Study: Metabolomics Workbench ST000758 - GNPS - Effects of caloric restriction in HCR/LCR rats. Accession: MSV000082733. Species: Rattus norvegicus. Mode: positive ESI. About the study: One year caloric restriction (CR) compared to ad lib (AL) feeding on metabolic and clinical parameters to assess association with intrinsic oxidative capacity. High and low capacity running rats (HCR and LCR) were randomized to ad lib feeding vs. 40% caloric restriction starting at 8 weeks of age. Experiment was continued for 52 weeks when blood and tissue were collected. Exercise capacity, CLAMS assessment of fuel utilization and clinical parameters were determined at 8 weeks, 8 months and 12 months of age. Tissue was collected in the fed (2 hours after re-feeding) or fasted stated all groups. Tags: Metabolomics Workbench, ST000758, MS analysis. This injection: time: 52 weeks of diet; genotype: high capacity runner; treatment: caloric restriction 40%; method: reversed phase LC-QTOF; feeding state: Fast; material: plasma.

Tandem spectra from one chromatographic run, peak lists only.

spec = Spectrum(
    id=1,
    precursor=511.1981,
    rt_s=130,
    m_z=np.array([86.099,104.108,105.112,125.001,184.073,185.077,328.296,455.133,473.140,493.346,511.196]),
    abundance=np.array([2,7,3,2,27,8,2,78,6,13,100])
)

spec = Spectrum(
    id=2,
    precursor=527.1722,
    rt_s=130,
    m_z=np.array([86.098,125.002,133.087,177.115,184.074,185.077,186.077,187.080,223.054,224.052,327.202,328.204,335.175,336.186,453.119,454.122,471.110,509.371,510.186,510.415,524.370,527.169]),
    abundance=np.array([2,2,3,2,49,29,31,6,5,2,11,12,2,3,6,16,20,8,75,4,4,100])
)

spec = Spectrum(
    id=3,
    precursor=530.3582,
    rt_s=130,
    m_z=np.array([86.098,104.108,131.007,341.304,347.312,471.296,528.672]),
    abundance=np.array([2,4,2,33,11,100,2])
)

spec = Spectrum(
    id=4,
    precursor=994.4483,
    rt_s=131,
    m_z=np.array([335.175,377.091,433.152,489.216,506.241,865.298,921.360,977.420,994.447]),
    abundance=np.array([3,21,83,100,39,23,13,26,41])
)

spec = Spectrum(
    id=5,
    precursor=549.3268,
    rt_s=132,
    m_z=np.array([119.086,120.090,133.065,134.068,263.128,264.131,307.118,308.120,397.198,398.203,411.178,412.181,489.214,531.271,532.275]),
    abundance=np.array([40,16,8,3,10,9,3,3,5,14,3,8,2,3,100])
)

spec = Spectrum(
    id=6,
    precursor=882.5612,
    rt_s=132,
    m_z=np.array([195.122,377.325,393.092,394.351,531.271,533.279,626.323,822.544,882.551]),
    abundance=np.array([27,55,3,100,3,3,2,4,28])
)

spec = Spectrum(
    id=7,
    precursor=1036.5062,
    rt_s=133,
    m_z=np.array([119.086,397.199,411.180,531.272,547.267,547.354,548.296,1036.503]),
    abundance=np.array([4,6,3,100,6,3,52,32])
)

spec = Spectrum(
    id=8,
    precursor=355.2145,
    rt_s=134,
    m_z=np.array([295.194,313.204,331.214,337.326,355.215]),
    abundance=np.array([100,36,3,2,14])
)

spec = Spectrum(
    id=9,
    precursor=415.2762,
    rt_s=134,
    m_z=np.array([119.086,295.194,313.204,331.218,355.214,373.222,415.281]),
    abundance=np.array([2,100,44,3,24,6,60])
)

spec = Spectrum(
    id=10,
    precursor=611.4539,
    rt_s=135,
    m_z=np.array([184.073,295.195,313.204,331.211,348.196,355.219,506.355,524.368,551.434,569.441,594.486,611.450]),
    abundance=np.array([27,65,27,2,3,7,3,100,67,9,4,8])
)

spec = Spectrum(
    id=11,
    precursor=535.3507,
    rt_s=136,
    m_z=np.array([104.107,119.084,146.980,184.073,240.103,279.227,295.192,313.205,341.300,355.213,365.205,373.225,387.216,415.236,475.309,487.280,490.309,506.359,508.329,524.365,524.397,535.355]),
    abundance=np.array([5,2,2,8,5,17,25,15,10,20,2,4,2,10,2,6,2,9,4,7,2,100])
)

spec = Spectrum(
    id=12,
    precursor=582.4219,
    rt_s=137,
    m_z=np.array([184.073,506.361,524.369,582.422]),
    abundance=np.array([28,4,100,11])
)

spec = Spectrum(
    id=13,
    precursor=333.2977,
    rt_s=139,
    m_z=np.array([86.098,89.060,89.069,95.087,107.084,133.086,149.027,149.058,150.064,151.095,185.081,208.032,224.065,237.143,240.093,280.072,282.165,301.222,316.209,316.238,316.277,333.295]),
    abundance=np.array([4,29,4,4,17,10,23,27,15,100,6,12,27,23,7,19,11,11,4,34,11,86])
)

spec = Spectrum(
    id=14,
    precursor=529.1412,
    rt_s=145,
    m_z=np.array([104.105,104.112,105.114,106.107,184.076,185.079,186.087,187.082,470.302,511.366,511.376,526.363,527.370]),
    abundance=np.array([7,14,6,7,34,20,11,4,100,8,20,17,17])
)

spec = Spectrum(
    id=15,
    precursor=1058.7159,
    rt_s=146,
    m_z=np.array([184.072,506.356,524.369,525.370,546.352,627.465,1047.730,1048.734,1055.307,1058.716]),
    abundance=np.array([1,3,16,2,7,2,54,6,1,100])
)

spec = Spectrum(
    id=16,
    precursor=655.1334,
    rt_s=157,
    m_z=np.array([337.024,393.086,394.089,470.119,525.178,526.181,581.239,582.242,636.255,637.302,638.304,639.322]),
    abundance=np.array([4,4,3,2,8,12,21,34,2,28,100,3])
)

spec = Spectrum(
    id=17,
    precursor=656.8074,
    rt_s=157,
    m_z=np.array([337.022,338.027,394.090,526.180,527.184,581.240,582.242,583.247,584.250,637.302,638.308,639.309,640.311]),
    abundance=np.array([2,2,2,6,11,3,14,46,3,7,4,100,6])
)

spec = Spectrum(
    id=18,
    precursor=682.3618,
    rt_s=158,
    m_z=np.array([184.072,337.029,525.171,529.407,562.325,581.240,622.330,637.304,664.416,664.441,680.186,682.359]),
    abundance=np.array([2,1,2,1,1,10,11,17,1,1,1,100])
)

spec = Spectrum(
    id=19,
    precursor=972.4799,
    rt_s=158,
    m_z=np.array([525.177,581.239,637.300,638.308,654.327,655.329,972.473]),
    abundance=np.array([3,20,100,8,39,2,19])
)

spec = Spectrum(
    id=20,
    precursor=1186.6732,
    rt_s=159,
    m_z=np.array([119.087,397.201,398.206,411.176,412.186,531.272,532.275,533.278,548.305,549.302,550.304,550.384,637.302,638.304,639.310,868.496]),
    abundance=np.array([4,4,5,2,2,58,100,56,6,12,6,92,3,6,4,2])
)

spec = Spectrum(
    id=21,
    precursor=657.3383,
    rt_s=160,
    m_z=np.array([527.184,528.184,582.246,583.244,584.248,637.300,638.302,639.308,640.310,657.335]),
    abundance=np.array([5,6,2,13,33,4,4,6,100,17])
)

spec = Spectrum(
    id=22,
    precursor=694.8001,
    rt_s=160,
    m_z=np.array([59.063,184.075,525.184,525.210,579.526,581.243,637.298,638.297,654.323,656.274,656.783,665.281,676.442,676.471,677.400,686.286,686.788,694.798]),
    abundance=np.array([7,6,14,3,8,57,100,5,7,26,3,10,3,7,7,50,5,70])
)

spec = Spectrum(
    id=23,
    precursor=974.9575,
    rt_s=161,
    m_z=np.array([525.178,526.180,581.238,582.241,583.244,584.251,637.300,638.304,639.308,640.310,641.315,654.328,655.332,656.332,657.340,659.281,966.434,974.958]),
    abundance=np.array([3,2,18,11,7,3,100,59,38,21,5,18,11,10,5,53,3,63])
)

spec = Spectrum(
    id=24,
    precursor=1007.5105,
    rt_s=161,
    m_z=np.array([88.113,354.336,369.297,370.297,525.169,581.238,582.246,637.301,638.303,654.327,659.282,724.403,725.394,725.424,736.272,737.264,947.514,990.622,1007.521]),
    abundance=np.array([4,5,3,2,2,12,2,100,8,25,3,76,3,2,4,3,15,5,19])
)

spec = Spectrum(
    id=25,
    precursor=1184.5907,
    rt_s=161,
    m_z=np.array([119.085,397.198,411.177,531.271,548.297,637.299,654.327,1184.593]),
    abundance=np.array([2,5,3,100,11,9,4,46])
)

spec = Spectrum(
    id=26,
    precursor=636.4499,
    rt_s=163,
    m_z=np.array([104.105,147.125,184.073,337.019,367.329,393.087,469.113,506.362,520.310,524.362,524.384,525.172,565.220,576.331,580.207,581.240,601.273,606.824,607.325,619.376,621.268,621.293]),
    abundance=np.array([5,2,100,15,3,9,6,4,9,6,3,31,5,8,3,76,2,21,8,3,7,8])
)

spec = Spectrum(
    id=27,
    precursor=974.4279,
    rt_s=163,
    m_z=np.array([525.179,526.183,581.240,582.244,583.246,584.249,637.303,638.307,639.309,640.312,641.310,654.329,655.333,656.335,657.340,659.284]),
    abundance=np.array([3,2,16,17,9,2,79,100,64,19,2,18,24,16,5,3])
)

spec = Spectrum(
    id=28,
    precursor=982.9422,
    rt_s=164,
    m_z=np.array([525.183,581.242,637.303,638.303,638.334,639.307,654.328,659.293,674.440,675.258,675.432,676.265,982.945]),
    abundance=np.array([2,15,100,9,2,4,28,3,11,99,3,5,44])
)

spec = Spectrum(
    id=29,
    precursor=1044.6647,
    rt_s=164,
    m_z=np.array([195.122,391.284,391.341,408.368,581.241,637.303,654.328,659.287,974.434,974.927,975.433,975.932,976.418,984.524,1014.448,1014.948,1044.667]),
    abundance=np.array([20,8,51,100,8,97,39,2,4,43,13,10,2,34,8,4,15])
)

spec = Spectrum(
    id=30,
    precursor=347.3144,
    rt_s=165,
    m_z=np.array([89.078,98.984,119.088,121.099,139.000,151.095,199.113,287.225,329.271]),
    abundance=np.array([6,12,7,3,18,100,4,36,6])
)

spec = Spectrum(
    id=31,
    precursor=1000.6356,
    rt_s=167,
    m_z=np.array([151.096,347.315,364.340,637.305,654.326,1000.632]),
    abundance=np.array([31,44,100,11,4,44])
)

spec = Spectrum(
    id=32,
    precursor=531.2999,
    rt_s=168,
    m_z=np.array([119.086,133.065,135.081,235.148,243.101,263.128,307.118,397.201,411.179]),
    abundance=np.array([100,18,2,5,4,18,9,21,16])
)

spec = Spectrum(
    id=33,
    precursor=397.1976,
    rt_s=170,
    m_z=np.array([119.086,133.067,133.101,135.083,149.022,150.030,161.100,189.087,207.104,216.947,234.962,247.141,256.966,261.157,263.129,337.656,346.656,379.305,380.182,380.215,380.340,397.202]),
    abundance=np.array([68,8,3,6,20,13,2,2,4,7,3,2,2,2,23,4,3,14,3,15,9,100])
)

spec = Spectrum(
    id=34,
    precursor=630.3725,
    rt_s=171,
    m_z=np.array([83.086,100.113,119.085,133.065,263.125,307.120,367.341,397.198,411.176,531.274,532.277,630.378]),
    abundance=np.array([1,14,10,2,5,1,2,6,5,53,1,100])
)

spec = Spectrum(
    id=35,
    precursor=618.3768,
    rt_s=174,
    m_z=np.array([88.078,88.113,119.087,184.071,367.338,411.176,531.272,601.437,618.374]),
    abundance=np.array([2,38,2,1,1,1,12,1,100])
)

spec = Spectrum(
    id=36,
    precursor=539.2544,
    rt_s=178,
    m_z=np.array([104.108,105.111,107.050,125.000,131.085,145.064,159.080,175.017,184.073,185.077,231.078,253.130,356.328,462.306,483.190,521.383,537.494,539.252]),
    abundance=np.array([8,3,5,1,3,1,31,7,33,7,5,2,3,2,14,18,2,100])
)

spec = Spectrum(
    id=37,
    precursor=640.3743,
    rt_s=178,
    m_z=np.array([102.128,429.399,578.323,640.373]),
    abundance=np.array([28,4,9,100])
)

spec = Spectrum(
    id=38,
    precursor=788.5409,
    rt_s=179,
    m_z=np.array([184.072,367.345,533.293,668.275,728.469,768.061,770.526,788.536]),
    abundance=np.array([12,1,1,1,3,1,16,100])
)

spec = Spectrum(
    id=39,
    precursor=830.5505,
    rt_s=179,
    m_z=np.array([184.073,496.339,531.266,620.413,672.426,712.447,794.524,812.534,827.874,830.549]),
    abundance=np.array([12,1,1,1,1,2,7,23,1,100])
)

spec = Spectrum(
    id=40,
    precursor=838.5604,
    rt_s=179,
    m_z=np.array([184.073,670.404,802.535,820.537,838.552]),
    abundance=np.array([18,2,36,71,100])
)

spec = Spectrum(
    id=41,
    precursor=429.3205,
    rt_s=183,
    m_z=np.array([69.033,71.084,71.089,81.033,111.113,123.121,127.035,127.043,145.048,179.112,267.267,270.189,369.187,369.205,383.337,411.301,411.321]),
    abundance=np.array([14,14,5,18,18,13,40,32,63,15,100,37,82,22,22,79,69])
)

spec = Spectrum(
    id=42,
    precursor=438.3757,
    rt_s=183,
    m_z=np.array([89.061,133.087,149.021,177.109,184.074,227.195,239.149,256.966,274.971,318.122,347.193,403.320,420.381,421.295,421.345,421.367,421.380,438.380]),
    abundance=np.array([16,20,16,9,14,3,78,9,5,7,7,10,8,27,35,6,2,100])
)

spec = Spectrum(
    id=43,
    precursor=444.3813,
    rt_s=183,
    m_z=np.array([59.063,59.085,184.076,185.117,233.156,323.221,324.228,324.250,363.327,384.166,402.255,409.363,427.301,427.336,427.355]),
    abundance=np.array([100,5,24,5,9,11,18,11,4,16,16,8,33,4,8])
)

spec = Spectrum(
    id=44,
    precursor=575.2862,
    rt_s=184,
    m_z=np.array([143.140,215.139,223.053,271.203,279.113,321.024,335.173,377.088,433.153,451.154,480.359,515.327,516.307,558.244]),
    abundance=np.array([4,7,3,11,16,15,21,20,100,3,4,4,4,3])
)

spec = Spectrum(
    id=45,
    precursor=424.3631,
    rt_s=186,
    m_z=np.array([57.071,71.086,89.060,133.083,149.027,153.007,177.107,177.126,184.074,239.144,323.229,337.264,341.236,383.247,383.259,389.274,407.273,407.305,407.327,407.346,422.272]),
    abundance=np.array([3,5,5,16,7,5,3,8,12,71,100,15,59,20,16,12,20,4,8,22,4])
)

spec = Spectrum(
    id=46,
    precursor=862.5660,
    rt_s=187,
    m_z=np.array([184.073,531.272,532.278,594.359,624.373,646.406,679.487,766.474,803.449,803.481,803.514,826.523,827.519,830.553,844.541,859.743]),
    abundance=np.array([62,16,4,7,5,4,23,5,23,16,6,87,7,7,100,5])
)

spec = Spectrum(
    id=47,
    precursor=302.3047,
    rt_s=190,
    m_z=np.array([71.086,139.113,163.082,165.127,266.179,267.161,267.198,267.256,285.270,285.288,302.302]),
    abundance=np.array([3,1,4,1,7,5,4,17,3,4,100])
)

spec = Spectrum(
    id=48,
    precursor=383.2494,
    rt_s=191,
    m_z=np.array([323.226,341.236,359.246,383.253]),
    abundance=np.array([100,43,4,35])
)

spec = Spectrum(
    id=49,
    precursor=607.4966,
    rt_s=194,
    m_z=np.array([184.073,219.174,233.061,323.226,341.234,359.241,359.256,391.171,392.164,434.749,435.256,435.772,478.321,478.335,479.340,547.240,547.316,572.417,607.496]),
    abundance=np.array([5,11,3,100,55,4,3,2,3,8,2,2,5,4,5,4,3,6,93])
)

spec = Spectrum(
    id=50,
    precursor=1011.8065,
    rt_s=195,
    m_z=np.array([309.209,635.489,653.501,667.514,685.527,727.535,951.787,1011.807]),
    abundance=np.array([3,2,3,97,4,13,3,100])
)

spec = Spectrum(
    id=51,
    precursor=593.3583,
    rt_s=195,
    m_z=np.array([307.106,363.168,419.223,419.240,475.293,520.280,576.344,593.357]),
    abundance=np.array([14,46,5,35,25,10,3,100])
)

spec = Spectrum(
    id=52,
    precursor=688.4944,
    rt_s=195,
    m_z=np.array([104.109,124.998,133.063,177.089,184.071,328.296,362.330,383.325,415.229,626.365,628.318,630.407,635.434,635.459,650.370,653.464,671.338,671.386,688.493]),
    abundance=np.array([1,1,2,21,14,1,1,5,1,3,1,1,6,9,3,3,6,4,100])
)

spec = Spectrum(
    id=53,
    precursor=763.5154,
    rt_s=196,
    m_z=np.array([309.206,327.215,383.245,401.259,419.223,419.241,475.288,522.191,635.486,653.498,667.506,667.529,685.531,687.968,703.477,704.403,705.475,727.507,727.537,727.582,761.035,763.512]),
    abundance=np.array([9,5,7,8,7,4,2,2,10,15,5,3,3,1,1,3,2,2,21,1,3,100])
)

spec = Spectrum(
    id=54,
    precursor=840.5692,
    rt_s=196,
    m_z=np.array([184.072,712.484,714.464,804.545,822.559,840.568]),
    abundance=np.array([21,2,5,59,67,100])
)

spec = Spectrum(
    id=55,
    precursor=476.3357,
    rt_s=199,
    m_z=np.array([59.064,133.094,137.096,219.144,309.296,313.277,315.288,327.222,385.234,413.293,413.318,423.300,441.292,441.317,441.331,458.374,459.268,459.300]),
    abundance=np.array([2,13,32,13,5,23,21,10,6,18,24,18,100,57,27,25,31,25])
)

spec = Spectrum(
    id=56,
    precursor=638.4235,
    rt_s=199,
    m_z=np.array([59.063,184.071,186.077,354.191,526.170,526.212,582.238,582.270,582.295,620.308,621.304,638.426]),
    abundance=np.array([18,2,1,2,4,1,4,3,3,4,3,100])
)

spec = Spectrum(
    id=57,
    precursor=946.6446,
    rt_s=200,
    m_z=np.array([184.076,367.291,602.357,859.569,887.505,888.529,888.553,929.377,946.657]),
    abundance=np.array([2,2,100,7,4,5,5,3,19])
)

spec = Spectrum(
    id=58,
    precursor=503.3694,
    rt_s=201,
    m_z=np.array([118.087,309.211,323.226,323.848,327.217,339.296,341.235,359.278,383.243,383.281,401.025,401.251,401.263,441.206,443.268,443.307,443.321,485.345,485.378,503.367]),
    abundance=np.array([2,15,57,1,6,2,18,1,29,3,2,3,3,1,37,5,2,2,3,100])
)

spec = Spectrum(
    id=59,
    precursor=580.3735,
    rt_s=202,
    m_z=np.array([100.114,104.108,104.120,105.112,184.072,184.095,185.075,186.077,195.028,219.175,295.067,298.295,298.315,301.121,353.231,399.360,506.363,524.373,562.421,562.451,580.374]),
    abundance=np.array([4,19,10,6,85,4,22,41,8,11,10,5,10,8,8,9,7,100,9,7,16])
)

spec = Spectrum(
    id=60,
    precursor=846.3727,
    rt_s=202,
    m_z=np.array([124.998,184.073,279.121,495.182,551.231,561.210,634.406,647.420,660.406,695.283,714.476,787.494,792.513,810.549,810.585,814.963,828.541,828.634,829.347,843.822,843.898,846.369]),
    abundance=np.array([5,44,13,5,17,5,9,8,9,12,6,9,6,11,9,5,55,5,97,4,5,100])
)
